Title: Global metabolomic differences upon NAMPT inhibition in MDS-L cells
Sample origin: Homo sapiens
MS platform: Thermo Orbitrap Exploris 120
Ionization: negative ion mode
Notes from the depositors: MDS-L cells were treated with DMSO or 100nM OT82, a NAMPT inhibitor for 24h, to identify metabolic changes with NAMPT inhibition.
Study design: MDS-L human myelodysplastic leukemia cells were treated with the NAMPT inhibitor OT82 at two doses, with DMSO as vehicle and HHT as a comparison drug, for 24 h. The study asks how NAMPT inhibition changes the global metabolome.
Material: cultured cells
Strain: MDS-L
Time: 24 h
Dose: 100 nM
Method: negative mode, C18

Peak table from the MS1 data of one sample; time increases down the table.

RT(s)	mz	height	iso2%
42	596.888	2.1e5	-
42	816.857	2.0e5	-
42	216.928	1.9e5	-
42	410.883	1.9e5	-
42	199.979	1.8e5	-
42	854.917	3.7e5	-
42	691.997	3.5e5	-
42	678.891	3.5e5	-
42	692.908	3.2e5	-
42	602.899	2.9e5	-
42	544.959	2.7e5	-
42	840.901	2.4e5	-
42	283.961	2.4e5	-
42	283.979	2.2e5	-
42	626.944	2.2e5	-
42	185.043	1.4e5	-
42	840.984	1.4e5	-
43	830.873	3.5e5	-
43	462.956	3.5e5	-
43	375.015	3.0e5	-
43	74.962	2.9e5	-
43	678.957	2.4e5	-
43	380.927	1.7e5	-
43	728.864	1.5e5	-
43	708.966	1.4e5	-
43	668.863	3.4e5	-
43	356.890	3.0e5	-
43	306.956	2.8e5	-
43	936.920	2.7e5	-
43	661.931	2.6e5	-
43	566.981	2.3e5	-
43	856.915	2.2e5	-
43	528.901	2.0e5	-
43	470.962	1.6e5	-
43	760.894	1.6e5	-
43	576.877	1.6e5	-
43	778.929	1.5e5	-
43	492.886	1.3e5	-
43	782.943	3.7e5	-
43	462.938	3.6e5	-
43	536.933	3.5e5	-
43	380.953	3.4e5	-
43	692.973	3.4e5	-
43	660.858	2.6e5	-
43	444.901	2.5e5	-
43	544.941	2.5e5	-
43	579.928	2.3e5	-
43	692.952	2.0e5	-
43	591.951	1.9e5	-
43	737.887	1.7e5	-
43	774.892	1.6e5	-
43	626.863	1.6e5	-
43	568.905	1.6e5	-
43	864.946	3.0e5	-
43	238.968	2.6e5	-
43	774.912	2.4e5	-
43	637.887	2.1e5	-
43	706.885	1.7e5	-
43	631.878	1.6e5	-
43	611.974	1.6e5	-
43	692.889	1.5e5	-
43	298.924	1.5e5	-
43	788.887	1.5e5	-
43	708.907	1.2e5	-
44	706.968	3.0e5	-
44	684.903	2.2e5	-
44	601.900	2.1e5	-
44	520.897	2.0e5	-
44	261.979	1.8e5	-
44	460.933	1.6e5	-
44	878.879	1.2e5	-
44	378.930	2.9e5	-
44	512.889	1.5e5	-
44	566.923	1.8e5	-
44	454.930	2.5e5	-
44	724.945	1.5e5	-
44	662.931	1.5e5	-
44	732.911	1.4e5	-
44	372.927	1.4e5	-
45	156.965	2.2e5	-
45	402.917	2.1e5	-
45	626.962	2.0e5	-
45	703.932	1.5e5	-
45	580.927	1.5e5	-
45	447.985	2.6e5	-
45	296.927	2.2e5	-
45	773.914	1.9e5	-
45	486.974	1.7e5	-
45	186.957	1.6e5	-
45	688.918	1.5e5	-
45	304.940	1.4e5	-
45	643.900	1.4e5	-
45	667.906	1.1e5	-
45	322.968	3.2e5	-
46	404.971	3.0e5	-
46	620.930	2.6e5	-
46	702.934	2.4e5	-
46	621.929	2.1e5	-
46	625.944	1.8e5	-
46	802.934	1.7e5	-
46	649.909	1.5e5	-
46	470.943	1.5e5	-
46	788.971	1.1e5	-
46	673.953	2.6e5	-
46	754.948	2.5e5	-
46	812.932	2.4e5	-
46	960.963	2.4e5	-
46	726.937	2.3e5	-
46	731.951	2.3e5	-
46	590.942	2.2e5	-
46	836.951	1.7e5	-
46	736.966	1.6e5	-
46	774.995	1.5e5	-
46	813.954	1.2e5	-
46	87.009	1.1e5	-
46	820.919	1.9e5	-
46	902.922	1.7e5	-
46	830.912	1.7e5	-
46	691.951	1.5e5	-
46	743.934	1.5e5	-
46	722.941	1.2e5	-
46	603.973	3.3e5	-
46	707.948	2.8e5	-
46	730.929	2.5e5	-
46	648.926	2.4e5	-
46	640.939	2.1e5	-
46	674.953	1.9e5	-
46	807.990	1.9e5	-
46	770.920	1.9e5	-
46	854.956	1.7e5	-
46	760.931	1.6e5	-
46	894.935	1.4e5	-
46	825.936	1.2e5	-
47	767.979	2.8e5	-
47	637.967	2.7e5	-
47	755.954	2.4e5	-
47	755.998	2.3e5	-
47	673.028	2.1e5	-
47	672.944	1.9e5	-
47	690.950	1.9e5	-
47	693.963	1.8e5	-
47	705.944	1.6e5	-
47	937.002	1.5e5	-
47	789.948	1.3e5	-
47	644.974	3.4e5	-
47	918.979	2.9e5	-
47	539.021	2.5e5	-
47	794.966	2.4e5	-
47	623.969	2.2e5	-
47	185.043	2.0e5	-
47	760.972	2.0e5	-
47	398.987	1.9e5	-
47	820.962	1.8e5	-
47	561.981	1.7e5	-
47	879.003	1.5e5	-
47	651.010	1.5e5	-
47	686.478	1.4e5	-
47	66.010	1.1e5	-
47	837.918	9.6e4	-
47	936.957	9.5e4	-
47	635.040	3.2e5	-
47	720.011	2.8e5	-
47	854.999	2.5e5	-
47	719.970	2.4e5	-
47	697.957	2.3e5	-
47	404.998	2.2e5	-
47	966.959	2.2e5	-
47	731.033	2.0e5	-
47	615.954	1.8e5	-
47	808.982	1.3e5	-
47	822.006	2.9e5	-
47	130.944	1.3e5	-
47	121.030	1.3e5	-
48	577.010	3.6e5	-
48	75.009	2.8e5	-
48	567.027	2.8e5	-
48	683.982	2.6e5	-
48	628.966	1.7e5	-
48	838.043	1.6e5	-
48	903.985	1.2e5	-
48	481.983	1.0e5	-
48	472.037	1.0e5	-
48	803.962	3.4e5	-
48	682.973	2.9e5	-
48	729.975	2.8e5	-
48	606.998	2.2e5	-
48	480.991	2.2e5	-
48	428.977	2.1e5	-
48	885.965	2.1e5	-
48	316.984	2.0e5	-
48	722.966	1.7e5	-
48	720.950	1.6e5	-
48	510.980	1.5e5	-
48	737.963	1.2e5	-
48	672.990	1.1e5	-
48	801.973	1.0e5	-
48	791.982	3.7e5	-
48	630.960	3.6e5	-
48	716.997	3.5e5	-
48	799.969	3.3e5	-
48	702.026	3.1e5	-
48	616.497	3.0e5	-
48	306.981	2.7e5	-
48	850.023	2.7e5	-
48	669.479	2.6e5	-
48	802.953	2.5e5	-
48	600.971	2.4e5	-
48	843.015	2.4e5	-
48	649.029	2.1e5	-
48	553.989	2.1e5	-
48	278.987	2.0e5	-
48	565.969	2.0e5	-
48	546.962	1.9e5	-
48	599.962	1.6e5	-
48	332.003	1.6e5	-
48	93.021	1.6e5	-
48	198.075	1.5e5	-
48	655.959	1.5e5	-
48	500.977	1.5e5	-
48	744.474	1.4e5	-
48	649.948	1.4e5	-
48	741.957	1.3e5	-
48	665.986	1.2e5	-
48	788.940	1.2e5	-
48	591.971	1.1e5	-
48	768.020	3.6e5	-
48	688.973	3.1e5	-
48	647.972	3.0e5	-
48	650.013	3.0e5	-
48	739.979	3.0e5	-
48	404.003	2.9e5	-
48	594.990	2.9e5	-
48	628.477	2.8e5	-
48	895.998	2.7e5	-
48	606.971	2.5e5	-
48	225.024	2.3e5	-
48	869.992	2.2e5	-
48	657.976	2.2e5	-
48	852.951	2.1e5	-
48	862.505	2.0e5	-
48	910.993	2.0e5	-
48	376.097	2.0e5	-
48	837.956	1.9e5	-
48	814.497	1.9e5	-
48	695.963	1.9e5	-
48	761.013	1.9e5	-
48	732.494	1.9e5	-
48	860.937	1.9e5	-
48	458.100	1.8e5	-
48	855.499	1.8e5	-
48	322.001	1.7e5	-
48	937.000	1.6e5	-
48	628.954	1.6e5	-
48	553.012	1.6e5	-
48	638.947	1.5e5	-
48	904.964	1.5e5	-
48	770.977	1.2e5	-
48	831.950	1.2e5	-
49	635.991	3.7e5	-
49	813.015	3.5e5	-
49	493.994	3.1e5	-
49	884.956	3.0e5	-
49	907.978	2.9e5	-
49	860.995	2.9e5	-
49	881.972	2.8e5	-
49	840.971	2.5e5	-
49	609.489	2.4e5	-
49	764.976	2.4e5	-
49	545.973	2.2e5	-
49	815.943	2.2e5	-
49	891.025	1.9e5	-
49	640.964	1.6e5	-
49	818.969	1.5e5	-
49	922.974	1.5e5	-
49	893.953	1.5e5	-
49	621.025	1.4e5	-
49	778.965	1.4e5	-
49	689.952	1.4e5	-
49	870.940	1.3e5	-
49	884.017	1.2e5	-
49	947.032	1.1e5	-
49	781.482	1.0e5	-
49	359.998	9.6e4	-
49	832.983	3.5e5	-
49	809.022	3.3e5	-
49	579.966	3.2e5	-
49	635.963	3.1e5	-
49	657.498	3.0e5	-
49	567.986	2.9e5	-
49	865.029	2.3e5	-
49	411.991	2.3e5	-
49	594.961	2.2e5	-
49	802.014	2.2e5	-
49	866.977	2.2e5	-
49	616.974	2.1e5	-
49	914.986	2.1e5	-
49	643.982	2.0e5	-
49	779.959	1.9e5	-
49	944.007	1.7e5	-
49	925.020	1.5e5	-
49	696.961	1.5e5	-
49	831.036	1.3e5	-
49	726.977	1.3e5	-
49	890.940	1.3e5	-
49	777.967	1.2e5	-
49	705.986	3.4e5	-
49	751.482	3.1e5	-
49	602.977	2.5e5	-
49	932.027	2.4e5	-
49	828.990	2.4e5	-
49	717.044	2.3e5	-
49	562.971	2.2e5	-
49	792.483	2.1e5	-
49	679.010	1.9e5	-
49	773.495	1.9e5	-
49	821.982	1.8e5	-
49	703.473	1.8e5	-
49	821.505	1.6e5	-
49	676.993	1.6e5	-
49	951.995	1.5e5	-
49	322.995	1.3e5	-
49	804.463	1.2e5	-
49	442.001	1.2e5	-
49	915.966	1.2e5	-
49	874.486	1.1e5	-
49	837.980	1.1e5	-
49	915.488	1.0e5	-
50	717.966	3.2e5	-
50	784.974	3.1e5	-
50	912.952	3.1e5	-
50	758.967	3.0e5	-
50	751.960	2.3e5	-
50	780.980	2.2e5	-
50	942.941	2.2e5	-
50	770.948	2.0e5	-
50	895.018	1.9e5	-
50	961.047	1.9e5	-
50	182.013	1.9e5	-
50	487.001	1.8e5	-
50	862.984	1.7e5	-
50	868.925	1.4e5	-
50	872.037	1.3e5	-
50	778.934	1.3e5	-
50	967.967	1.2e5	-
50	873.943	1.2e5	-
50	813.953	1.1e5	-
50	754.005	1.1e5	-
50	486.007	3.5e5	-
50	813.995	3.2e5	-
50	676.964	2.5e5	-
50	654.962	2.2e5	-
50	833.963	2.0e5	-
50	113.993	2.0e5	-
50	650.968	1.4e5	-
50	734.965	1.1e5	-
50	899.013	1.1e5	-
50	344.979	1.1e5	-
50	659.001	1.0e5	-
50	623.982	3.2e5	-
50	862.004	2.8e5	-
50	727.019	2.3e5	-
50	686.018	1.9e5	-
50	970.993	1.8e5	-
50	934.955	1.6e5	-
50	587.954	1.5e5	-
50	792.964	1.4e5	-
50	799.000	1.3e5	-
50	851.004	1.3e5	-
50	665.485	1.3e5	-
50	747.488	1.2e5	-
50	127.997	1.1e5	-
50	760.971	1.1e5	-
50	740.481	1.1e5	-
50	763.462	1.1e5	-
50	705.944	1.0e5	-
50	471.991	1.0e5	-
50	873.985	3.1e5	-
50	787.988	3.0e5	-
50	712.963	2.9e5	-
50	582.980	2.7e5	-
50	658.955	2.4e5	-
50	698.977	2.4e5	-
50	822.961	2.1e5	-
50	691.492	2.1e5	-
50	740.958	2.1e5	-
50	739.501	2.0e5	-
50	804.942	1.9e5	-
50	955.987	1.9e5	-
50	948.981	1.8e5	-
50	817.009	1.7e5	-
50	858.010	1.6e5	-
50	919.958	1.5e5	-
50	904.963	1.4e5	-
50	765.985	1.4e5	-
50	838.457	1.2e5	-
50	730.953	1.2e5	-
50	414.006	1.1e5	-
50	729.947	1.1e5	-
50	359.998	1.1e5	-
50	896.500	9.9e4	-
